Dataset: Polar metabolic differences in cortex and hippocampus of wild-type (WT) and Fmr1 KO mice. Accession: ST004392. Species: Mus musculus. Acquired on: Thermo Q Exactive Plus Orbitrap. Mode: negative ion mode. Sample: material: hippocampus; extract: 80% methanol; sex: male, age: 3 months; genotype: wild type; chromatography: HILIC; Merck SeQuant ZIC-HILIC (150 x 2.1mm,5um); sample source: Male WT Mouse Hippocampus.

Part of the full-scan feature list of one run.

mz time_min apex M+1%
119.024 15.97 6.7e4 -
161.046 15.97 6.7e4 -
133.040 15.97 6.3e4 -
202.073 15.97 5.4e4 -
152.045 15.97 5.3e4 -
201.077 15.97 5.0e4 -
166.061 15.97 4.9e4 -
191.057 15.97 4.5e4 -
188.057 15.97 4.1e4 -
139.050 15.97 4.0e4 -
174.066 15.97 3.9e4 -
131.070 15.97 3.9e4 -
151.050 15.97 3.8e4 -
150.030 15.97 3.7e4 -
228.089 15.97 3.7e4 -
138.030 15.97 3.3e4 -
184.062 15.97 3.3e4 -
176.046 15.97 3.3e4 -
200.093 15.97 3.2e4 -
135.019 15.97 3.1e4 -
205.072 15.97 3.1e4 -
94.992 15.99 2.7e5 -
166.053 16.02 3.4e5 -
135.044 16.02 3.6e4 -
118.932 16.02 3.5e4 -
91.029 16.07 9.9e4 -
96.976 16.19 8.5e4 -
78.958 16.24 1.9e5 -
96.968 16.31 2.0e5 -
131.035 16.31 9.8e4 -
173.046 16.31 4.9e4 -
190.073 16.31 3.8e4 -
150.030 16.31 3.7e4 -
123.019 16.31 3.4e4 -
146.071 16.31 3.3e4 -
158.046 16.31 3.1e4 -
174.066 16.31 3.1e4 -
94.992 16.34 2.8e5 -
164.046 16.41 5.5e4 -
